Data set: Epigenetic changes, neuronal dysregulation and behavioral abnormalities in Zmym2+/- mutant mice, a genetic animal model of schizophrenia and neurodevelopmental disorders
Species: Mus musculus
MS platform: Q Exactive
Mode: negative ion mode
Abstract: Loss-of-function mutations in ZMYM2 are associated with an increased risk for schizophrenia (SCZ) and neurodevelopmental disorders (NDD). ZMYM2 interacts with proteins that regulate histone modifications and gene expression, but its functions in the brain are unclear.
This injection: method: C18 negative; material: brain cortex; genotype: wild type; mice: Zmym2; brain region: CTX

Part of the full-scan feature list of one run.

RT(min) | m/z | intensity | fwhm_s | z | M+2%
18.63 | 225.089 | 3.0e5 | 2 | - | -
18.64 | 157.052 | 1.0e6 | 2 | 1 | -
18.64 | 171.067 | 5.8e5 | 2 | 1 | -
18.64 | 132.057 | 5.1e5 | 3 | 1 | -
18.64 | 156.012 | 5.0e5 | 3 | 1 | -
18.64 | 144.057 | 3.2e5 | 2 | - | -
18.64 | 198.078 | 3.1e5 | 2 | - | -
18.66 | 136.892 | 2.4e6 | 2 | - | -
18.66 | 121.029 | 6.5e5 | 18 | - | -
18.66 | 139.015 | 4.3e5 | 46 | - | -
18.67 | 145.052 | 2.1e6 | 1 | 1 | -
18.67 | 83.025 | 1.9e6 | 1 | - | -
18.67 | 90.010 | 1.4e6 | 1 | - | -
18.67 | 133.052 | 1.1e6 | 1 | 1 | -
18.67 | 116.025 | 8.8e5 | 1 | - | -
18.67 | 118.041 | 7.8e5 | 1 | - | -
18.67 | 92.025 | 7.2e5 | 1 | - | -
18.67 | 132.057 | 6.7e5 | 1 | - | -
18.67 | 91.030 | 6.4e5 | 1 | - | -
18.67 | 186.078 | 4.6e5 | 1 | - | -
18.67 | 147.068 | 4.3e5 | 2 | - | -
18.67 | 159.067 | 3.8e5 | 1 | - | -
18.67 | 155.036 | 3.6e5 | 1 | - | -
18.67 | 89.014 | 3.1e5 | 1 | - | -
18.67 | 134.036 | 3.1e5 | 1 | - | -
18.67 | 158.047 | 2.9e5 | 1 | - | -
18.69 | 133.999 | 1.7e6 | 1 | - | -
18.70 | 130.041 | 3.1e5 | 1 | - | -
18.71 | 136.892 | 1.9e6 | 7 | - | -
18.71 | 133.999 | 1.5e6 | 1 | - | -
18.71 | 110.008 | 5.7e5 | 1 | - | -
18.74 | 133.999 | 1.4e6 | 2 | - | -
18.74 | 110.008 | 6.0e5 | 3 | - | -
18.76 | 146.011 | 7.4e5 | 1 | - | -
18.76 | 134.000 | 1.6e6 | 1 | - | -
18.76 | 131.036 | 1.5e6 | 2 | - | -
18.76 | 83.025 | 8.7e5 | 1 | - | -
18.76 | 145.052 | 7.0e5 | 1 | - | -
18.76 | 110.008 | 6.2e5 | 1 | - | -
18.76 | 130.041 | 5.6e5 | 1 | - | -
18.76 | 133.052 | 5.5e5 | 1 | - | -
18.76 | 157.052 | 4.4e5 | 1 | - | -
18.76 | 172.063 | 3.6e5 | 2 | - | -
18.76 | 92.025 | 2.9e5 | 1 | - | -
18.77 | 149.988 | 5.2e5 | 4 | - | -
18.77 | 90.010 | 4.0e5 | 2 | - | -
18.78 | 110.008 | 6.1e5 | 2 | - | -
18.79 | 133.999 | 1.7e6 | 2 | - | -
18.79 | 146.011 | 1.0e6 | 1 | - | -
18.79 | 110.008 | 7.9e5 | 2 | - | -
18.81 | 107.036 | 2.6e6 | 2 | 1 | 9
18.81 | 90.010 | 1.1e6 | 2 | 1 | -
18.81 | 130.041 | 8.1e5 | 2 | 1 | 20
18.82 | 131.036 | 2.5e6 | 2 | 1 | -
18.82 | 133.999 | 2.0e6 | 3 | - | -
18.82 | 136.892 | 1.9e6 | 6 | - | -
18.82 | 145.052 | 1.9e6 | 2 | 1 | -
18.82 | 83.025 | 1.8e6 | 1 | 1 | -
18.82 | 146.011 | 1.2e6 | 4 | - | -
18.82 | 150.991 | 1.0e6 | 6 | - | -
18.82 | 133.052 | 9.8e5 | 2 | - | -
18.82 | 157.052 | 9.1e5 | 2 | - | -
18.82 | 120.057 | 7.8e5 | 2 | 1 | -
18.82 | 92.025 | 7.5e5 | 2 | - | -
18.82 | 91.030 | 7.0e5 | 2 | - | -
18.82 | 118.041 | 7.0e5 | 2 | 1 | -
18.82 | 116.025 | 7.0e5 | 2 | - | -
18.82 | 172.063 | 6.9e5 | 2 | 1 | -
18.82 | 132.057 | 5.6e5 | 2 | 1 | 25
18.82 | 147.068 | 4.6e5 | 2 | - | -
18.82 | 171.067 | 4.4e5 | 2 | 1 | 13
18.82 | 156.012 | 4.3e5 | 2 | - | -
18.82 | 186.078 | 4.2e5 | 2 | 1 | -
18.82 | 121.052 | 3.9e5 | 2 | - | -
18.82 | 159.067 | 3.8e5 | 2 | - | -
18.82 | 213.089 | 3.3e5 | 5 | 1 | -
18.82 | 117.021 | 3.3e5 | 2 | - | -
18.82 | 158.047 | 3.2e5 | 2 | - | -
18.82 | 155.036 | 3.0e5 | 2 | - | -
18.83 | 107.036 | 1.3e6 | 3 | - | -
18.84 | 110.008 | 9.6e5 | 3 | - | -
18.84 | 135.895 | 6.3e5 | 3 | 1 | -
18.87 | 107.036 | 1.7e6 | 1 | - | -
18.87 | 133.999 | 1.6e6 | 2 | - | -
18.87 | 90.009 | 5.0e5 | 1 | - | -
18.88 | 107.036 | 6.6e5 | 1 | - | -
18.88 | 133.999 | 1.5e6 | 1 | - | -
18.88 | 110.008 | 7.9e5 | 2 | - | -
18.90 | 136.892 | 1.6e6 | 3 | - | -
18.90 | 131.036 | 1.5e6 | 1 | - | -
18.90 | 145.052 | 1.0e6 | 1 | - | -
18.90 | 146.011 | 9.3e5 | 2 | - | -
18.90 | 130.041 | 5.5e5 | 1 | - | -
18.90 | 90.010 | 4.9e5 | 1 | - | -
18.90 | 133.052 | 4.4e5 | 1 | - | -
18.90 | 157.052 | 4.1e5 | 1 | - | -
18.90 | 120.057 | 3.5e5 | 1 | - | -
18.90 | 118.041 | 2.9e5 | 1 | - | -
18.90 | 92.025 | 2.9e5 | 1 | - | -
18.92 | 133.999 | 1.8e6 | 3 | - | -
18.92 | 146.011 | 9.7e5 | 2 | - | -
18.92 | 107.036 | 9.2e5 | 1 | - | -
18.92 | 110.008 | 7.8e5 | 3 | - | -
18.92 | 149.988 | 7.0e5 | 10 | - | -
18.93 | 131.036 | 9.3e5 | 1 | - | -
18.94 | 150.991 | 9.5e5 | 4 | - | -
18.97 | 133.999 | 1.9e6 | 2 | - | -
18.97 | 146.011 | 1.1e6 | 2 | - | -
18.97 | 150.991 | 9.7e5 | 1 | - | -
18.97 | 110.008 | 9.2e5 | 27 | - | -
18.97 | 83.025 | 6.5e5 | 4 | - | -
18.97 | 89.024 | 6.1e5 | 20 | 1 | -
18.97 | 130.041 | 4.7e5 | 2 | - | -
18.97 | 123.056 | 3.9e5 | 43 | - | -
18.97 | 107.044 | 6.2e5 | 1 | - | -
18.98 | 133.999 | 1.6e6 | 1 | - | -
18.98 | 150.991 | 9.6e5 | 11 | - | -
18.98 | 90.009 | 4.3e5 | 1 | - | -
18.99 | 107.036 | 2.0e6 | 3 | 1 | 8
18.99 | 145.052 | 1.3e6 | 1 | - | -
18.99 | 83.025 | 1.1e6 | 2 | - | -
18.99 | 133.052 | 7.2e5 | 1 | - | -
18.99 | 118.041 | 4.2e5 | 1 | - | -
18.99 | 91.030 | 4.1e5 | 1 | - | -
18.99 | 132.057 | 3.9e5 | 1 | - | -
18.99 | 92.025 | 3.8e5 | 1 | - | -
18.99 | 147.068 | 3.7e5 | 1 | - | -
18.99 | 159.067 | 3.6e5 | 1 | - | -
18.99 | 186.078 | 3.5e5 | 1 | - | -
18.99 | 121.052 | 3.0e5 | 1 | - | -
19.01 | 116.025 | 5.0e5 | 1 | - | -
19.01 | 117.021 | 3.0e5 | 4 | - | -
19.02 | 133.999 | 1.6e6 | 3 | - | -
19.03 | 131.036 | 2.5e6 | 1 | 1 | -
19.03 | 145.052 | 1.4e6 | 1 | 1 | -
19.03 | 83.025 | 9.8e5 | 1 | 1 | -
19.03 | 157.052 | 6.8e5 | 1 | - | -
19.03 | 172.063 | 5.8e5 | 1 | - | -
19.03 | 116.025 | 5.0e5 | 1 | - | -
19.03 | 120.057 | 5.0e5 | 1 | 1 | -
19.03 | 118.041 | 4.4e5 | 1 | - | -
19.03 | 91.030 | 4.3e5 | 1 | - | -
19.03 | 186.078 | 3.2e5 | 1 | 1 | -
19.03 | 213.089 | 3.0e5 | 1 | - | -
19.05 | 145.052 | 9.0e5 | 2 | - | -
19.05 | 133.999 | 1.7e6 | 1 | - | -
19.05 | 83.025 | 9.0e5 | 1 | - | -
19.06 | 136.891 | 1.2e6 | 3 | - | -
19.06 | 116.928 | 6.5e5 | 11 | - | -
19.06 | 135.895 | 4.8e5 | 7 | - | -
19.06 | 131.036 | 1.5e6 | 1 | - | -
19.06 | 141.020 | 3.9e5 | 2 | - | -
19.06 | 116.025 | 3.7e5 | 2 | - | -
19.06 | 155.036 | 3.0e5 | 1 | - | -
19.06 | 114.010 | 3.0e5 | 2 | - | -
19.06 | 171.067 | 2.9e5 | 2 | - | -
19.09 | 136.891 | 9.6e5 | 1 | - | -
19.10 | 146.011 | 9.3e5 | 2 | - | -
19.10 | 107.036 | 1.8e6 | 2 | - | -
19.10 | 133.999 | 1.5e6 | 1 | - | -
19.10 | 120.057 | 4.4e5 | 1 | - | -
19.11 | 131.036 | 2.0e6 | 1 | 1 | -
19.11 | 107.037 | 1.4e6 | 1 | - | -
19.11 | 145.052 | 1.1e6 | 1 | - | -
19.11 | 107.044 | 9.8e5 | 1 | - | -
19.11 | 130.041 | 7.3e5 | 1 | - | -
19.11 | 157.052 | 6.1e5 | 1 | - | -
19.11 | 172.063 | 5.2e5 | 1 | - | -
19.11 | 133.052 | 5.1e5 | 1 | - | -
19.11 | 90.010 | 3.3e5 | 1 | - | -
19.11 | 118.041 | 3.2e5 | 1 | - | -
19.11 | 171.067 | 3.1e5 | 1 | - | -
19.11 | 116.025 | 3.0e5 | 1 | - | -
19.11 | 213.089 | 3.0e5 | 1 | - | -
19.11 | 132.057 | 3.0e5 | 1 | 1 | -
19.11 | 91.030 | 2.9e5 | 2 | - | -
19.11 | 146.011 | 7.9e5 | 2 | - | -
19.15 | 118.041 | 3.2e5 | 2 | - | -
19.15 | 131.036 | 2.7e6 | 1 | 1 | -
19.15 | 107.036 | 2.1e6 | 2 | 1 | -
19.15 | 145.052 | 1.5e6 | 2 | 1 | -
19.15 | 90.009 | 1.2e6 | 1 | - | -
19.15 | 157.052 | 8.2e5 | 2 | 1 | -
19.15 | 116.025 | 6.4e5 | 1 | - | -
19.15 | 91.030 | 4.8e5 | 2 | - | -
19.15 | 117.021 | 3.2e5 | 1 | - | -
19.15 | 155.036 | 3.1e5 | 1 | - | -
19.15 | 158.047 | 3.0e5 | 2 | - | -
19.17 | 92.025 | 4.8e5 | 2 | - | -
19.17 | 133.999 | 1.8e6 | 7 | - | -
19.17 | 83.025 | 1.7e6 | 2 | 1 | -
19.17 | 136.891 | 1.2e6 | 2 | - | -
19.17 | 146.011 | 1.0e6 | 3 | - | -
19.17 | 150.991 | 9.2e5 | 5 | - | -
19.17 | 133.052 | 8.1e5 | 2 | 1 | -
19.17 | 120.057 | 6.8e5 | 2 | - | -
19.17 | 121.029 | 6.0e5 | 13 | - | -
19.17 | 172.063 | 5.9e5 | 2 | - | -
19.17 | 132.057 | 5.4e5 | 2 | 1 | 19
19.17 | 171.067 | 5.2e5 | 1 | - | -
19.17 | 156.012 | 5.1e5 | 2 | 1 | -
19.17 | 135.895 | 5.0e5 | 4 | - | -
19.17 | 89.024 | 4.7e5 | 7 | - | -
19.17 | 213.089 | 4.5e5 | 1 | 1 | -
19.17 | 186.078 | 4.3e5 | 2 | - | -
19.17 | 147.068 | 4.1e5 | 2 | - | -
19.17 | 121.052 | 3.5e5 | 2 | - | -
19.17 | 159.067 | 3.2e5 | 2 | - | -
19.18 | 90.009 | 6.4e5 | 1 | - | -
19.19 | 146.011 | 7.2e5 | 1 | - | -
19.22 | 107.036 | 1.5e6 | 1 | - | -
19.22 | 145.052 | 1.1e6 | 1 | - | -
19.22 | 146.011 | 8.2e5 | 1 | - | -
19.22 | 90.010 | 5.6e5 | 1 | - | -
19.22 | 132.057 | 3.1e5 | 1 | - | -
19.22 | 91.030 | 3.1e5 | 1 | - | -
19.25 | 146.011 | 8.8e5 | 5 | - | -
19.25 | 136.891 | 8.4e5 | 3 | - | -
19.25 | 107.036 | 2.1e6 | 1 | - | -
19.25 | 83.025 | 1.3e6 | 3 | - | -
19.25 | 145.052 | 1.2e6 | 1 | 1 | -
19.25 | 133.052 | 7.7e5 | 1 | - | -
19.25 | 157.052 | 6.0e5 | 1 | - | -
19.25 | 172.063 | 5.1e5 | 1 | - | -
19.25 | 92.025 | 4.7e5 | 1 | - | -
19.25 | 118.041 | 4.7e5 | 1 | - | -
19.25 | 116.025 | 4.2e5 | 1 | - | -
19.25 | 91.030 | 4.2e5 | 1 | - | -
19.25 | 147.068 | 3.5e5 | 1 | - | -
19.25 | 186.078 | 3.5e5 | 1 | - | -
19.25 | 171.067 | 3.2e5 | 1 | - | -
19.28 | 136.891 | 8.0e5 | 3 | - | -
19.29 | 131.036 | 1.4e6 | 1 | - | -
19.29 | 107.036 | 1.2e6 | 1 | - | -
19.29 | 145.052 | 8.0e5 | 1 | - | -
19.29 | 83.025 | 8.0e5 | 2 | - | -
19.29 | 107.044 | 6.9e5 | 1 | - | -
19.29 | 130.041 | 5.5e5 | 1 | - | -
19.29 | 120.057 | 4.4e5 | 1 | - | -
19.29 | 157.052 | 4.1e5 | 1 | - | -
19.29 | 172.063 | 3.8e5 | 1 | - | -
19.29 | 133.052 | 3.7e5 | 1 | - | -
19.30 | 133.999 | 1.4e6 | 1 | - | -
19.32 | 90.009 | 7.4e5 | 1 | - | -
19.32 | 116.025 | 4.2e5 | 1 | - | -
19.34 | 107.036 | 1.1e6 | 1 | - | -
19.34 | 107.044 | 5.4e5 | 1 | - | -
19.34 | 90.009 | 4.3e5 | 1 | - | -
19.34 | 133.052 | 3.9e5 | 2 | 1 | -
19.34 | 157.052 | 3.5e5 | 1 | - | -
19.34 | 145.052 | 7.7e5 | 1 | - | -
19.34 | 130.041 | 4.8e5 | 1 | - | -
19.34 | 91.030 | 2.9e5 | 1 | - | -
19.36 | 133.999 | 1.4e6 | 3 | - | -
19.36 | 136.891 | 8.2e5 | 3 | - | -
19.36 | 151.014 | 2.7e6 | 8 | - | -
19.36 | 146.011 | 8.8e5 | 3 | - | -
19.36 | 123.056 | 3.9e5 | 19 | 1 | -
19.39 | 107.036 | 9.6e5 | 1 | - | -
19.39 | 145.052 | 7.6e5 | 1 | - | -
19.39 | 157.052 | 4.1e5 | 1 | - | -
19.39 | 133.052 | 4.0e5 | 2 | - | -
19.39 | 340.330 | 3.1e5 | 4 | - | -
19.39 | 132.057 | 3.0e5 | 2 | - | -
19.40 | 131.036 | 1.2e6 | 2 | 1 | 2
19.40 | 90.010 | 1.0e6 | 1 | - | -
19.40 | 116.025 | 6.0e5 | 1 | - | -
19.40 | 92.025 | 3.4e5 | 2 | - | -
19.40 | 118.041 | 3.0e5 | 1 | - | -
19.43 | 131.036 | 1.7e6 | 1 | 1 | -
19.43 | 145.052 | 6.9e5 | 1 | 1 | -
19.43 | 83.025 | 6.5e5 | 2 | - | -
19.43 | 90.009 | 5.8e5 | 1 | - | -
19.43 | 157.052 | 5.5e5 | 1 | - | -
19.43 | 120.057 | 4.7e5 | 1 | - | -
19.43 | 116.025 | 4.4e5 | 1 | - | -
19.43 | 172.063 | 4.1e5 | 1 | - | -
19.43 | 171.067 | 3.3e5 | 1 | - | -
19.46 | 107.036 | 5.5e5 | 1 | - | -
19.46 | 146.011 | 9.0e5 | 2 | - | -
19.46 | 121.029 | 7.0e5 | 6 | - | -
19.46 | 110.008 | 5.8e5 | 6 | - | -
19.46 | 139.015 | 4.1e5 | 14 | 1 | -
19.46 | 123.056 | 4.1e5 | 6 | - | -
19.47 | 134.895 | 2.5e6 | 11 | - | -
19.47 | 133.999 | 1.5e6 | 3 | - | -
19.47 | 150.991 | 8.7e5 | 5 | - | -
19.47 | 339.326 | 1.1e6 | 6 | - | -
19.47 | 365.342 | 1.1e6 | 6 | 1 | -
19.47 | 136.891 | 7.5e5 | 3 | - | -
19.48 | 131.036 | 1.3e6 | 2 | - | -
19.48 | 145.052 | 7.8e5 | 1 | 1 | -
19.48 | 130.041 | 5.6e5 | 2 | - | -
19.48 | 133.052 | 4.0e5 | 1 | - | -
19.48 | 116.025 | 3.9e5 | 1 | - | -
19.48 | 157.052 | 3.7e5 | 2 | - | -
19.48 | 120.057 | 3.4e5 | 1 | - | -
19.48 | 92.025 | 3.2e5 | 1 | - | -
19.48 | 118.041 | 3.2e5 | 1 | - | -
19.48 | 107.036 | 8.2e5 | 3 | 1 | 11
19.49 | 131.036 | 2.0e6 | 2 | 1 | -
19.49 | 130.041 | 7.4e5 | 2 | - | -
19.49 | 157.052 | 6.2e5 | 1 | - | -
19.49 | 172.063 | 4.5e5 | 2 | - | -
19.49 | 116.025 | 3.5e5 | 2 | - | -
19.49 | 213.089 | 3.4e5 | 1 | - | -
19.49 | 171.067 | 3.3e5 | 1 | - | -
19.49 | 155.036 | 3.3e5 | 1 | - | -
19.49 | 141.020 | 3.0e5 | 2 | - | -
19.50 | 90.010 | 6.7e5 | 1 | - | -
19.51 | 107.036 | 1.2e6 | 1 | - | -
19.51 | 83.025 | 8.4e5 | 3 | - | -
19.53 | 133.999 | 1.3e6 | 3 | - | -
19.53 | 150.991 | 6.9e5 | 3 | - | -
19.53 | 130.041 | 5.1e5 | 3 | - | -
19.53 | 157.052 | 3.2e5 | 2 | 1 | -
19.53 | 132.057 | 3.0e5 | 2 | - | -
19.55 | 107.036 | 1.2e6 | 1 | - | -
19.55 | 131.036 | 1.0e6 | 2 | 1 | 2
19.55 | 145.052 | 7.0e5 | 2 | - | -
19.56 | 133.999 | 1.6e6 | 2 | - | -
19.56 | 146.011 | 9.6e5 | 3 | - | -
19.56 | 149.988 | 6.7e5 | 9 | - | -
19.61 | 133.999 | 1.2e6 | 2 | - | -
19.61 | 131.036 | 6.2e5 | 1 | - | -
19.62 | 107.036 | 8.1e5 | 1 | - | -
19.62 | 146.011 | 9.8e5 | 2 | - | -
19.63 | 83.025 | 8.1e5 | 1 | - | -
19.64 | 90.009 | 4.4e5 | 1 | - | -
19.64 | 107.036 | 2.0e6 | 1 | - | -
19.64 | 116.025 | 1.0e6 | 1 | - | -
19.64 | 117.021 | 7.0e5 | 2 | - | -
19.64 | 133.052 | 7.0e5 | 1 | - | -
19.64 | 132.057 | 4.3e5 | 1 | - | -
19.64 | 141.020 | 3.8e5 | 2 | - | -
19.64 | 143.036 | 3.7e5 | 1 | - | -
19.64 | 170.047 | 3.5e5 | 1 | - | -
19.64 | 120.020 | 2.9e5 | 2 | - | -
19.66 | 145.052 | 2.2e6 | 1 | 1 | -
19.66 | 134.895 | 2.0e6 | 4 | - | -
19.66 | 133.999 | 1.9e6 | 3 | - | -
19.66 | 130.041 | 1.3e6 | 2 | 1 | 17
19.66 | 83.025 | 1.3e6 | 2 | 1 | -
19.66 | 146.011 | 1.1e6 | 5 | - | -
19.66 | 157.052 | 9.7e5 | 1 | 1 | -
19.66 | 120.057 | 9.2e5 | 2 | 1 | -
19.66 | 172.063 | 8.6e5 | 1 | 1 | -
19.66 | 92.025 | 7.5e5 | 1 | - | -
19.66 | 91.030 | 7.2e5 | 1 | - | -
19.66 | 118.041 | 6.9e5 | 1 | 1 | -
19.66 | 147.068 | 5.7e5 | 1 | - | -
19.66 | 186.078 | 5.0e5 | 1 | - | -
19.66 | 159.067 | 5.0e5 | 1 | - | -
19.66 | 158.047 | 4.7e5 | 1 | - | -
19.66 | 155.036 | 4.5e5 | 1 | - | -
19.66 | 156.012 | 3.9e5 | 3 | 1 | -
19.66 | 121.052 | 3.8e5 | 1 | - | -
19.66 | 89.014 | 3.5e5 | 2 | - | -
19.66 | 198.078 | 3.3e5 | 1 | - | -
19.66 | 184.062 | 3.0e5 | 1 | - | -
19.66 | 225.089 | 2.9e5 | 1 | - | -
19.66 | 150.991 | 9.1e5 | 14 | - | -
19.66 | 213.089 | 4.9e5 | 1 | - | -
19.66 | 171.067 | 4.7e5 | 1 | - | -
19.69 | 145.052 | 5.8e5 | 1 | - | -
19.69 | 90.009 | 4.1e5 | 2 | - | -
19.70 | 134.894 | 1.9e6 | 3 | - | -
19.70 | 133.999 | 1.7e6 | 2 | - | -
19.70 | 121.029 | 7.4e5 | 9 | - | -
19.73 | 107.036 | 8.2e5 | 1 | - | -
19.74 | 133.999 | 1.6e6 | 3 | - | -
19.74 | 145.052 | 1.2e6 | 2 | 1 | -
19.74 | 133.052 | 5.4e5 | 2 | - | -
19.74 | 116.025 | 5.2e5 | 1 | - | -
19.74 | 92.025 | 5.0e5 | 2 | - | -
19.74 | 172.063 | 4.9e5 | 2 | - | -
19.74 | 91.030 | 4.3e5 | 2 | - | -
19.74 | 118.041 | 4.1e5 | 2 | - | -
19.74 | 132.057 | 3.7e5 | 2 | - | -
19.74 | 186.078 | 2.9e5 | 2 | - | -
19.75 | 131.036 | 1.9e6 | 2 | 1 | -
19.75 | 107.036 | 1.4e6 | 1 | - | -
19.75 | 107.044 | 9.4e5 | 2 | - | -
19.75 | 157.052 | 5.0e5 | 2 | - | -
19.75 | 147.068 | 2.9e5 | 2 | - | -
19.75 | 90.009 | 1.3e6 | 2 | - | -
19.77 | 134.895 | 1.5e6 | 4 | - | -
19.77 | 146.011 | 8.6e5 | 2 | - | -
19.77 | 110.008 | 5.5e5 | 6 | - | -
19.79 | 131.036 | 2.7e6 | 1 | - | -
19.79 | 107.036 | 2.4e6 | 1 | 1 | 6
19.79 | 145.052 | 1.7e6 | 1 | - | -
19.79 | 90.009 | 1.4e6 | 1 | - | -
19.79 | 83.025 | 1.3e6 | 1 | - | -
19.79 | 130.041 | 9.3e5 | 1 | 1 | -
19.79 | 133.052 | 7.2e5 | 1 | 1 | -
19.79 | 116.025 | 7.1e5 | 1 | - | -
19.79 | 157.052 | 6.9e5 | 1 | - | -
19.79 | 172.063 | 6.1e5 | 1 | - | -
19.79 | 118.041 | 5.9e5 | 1 | 1 | -
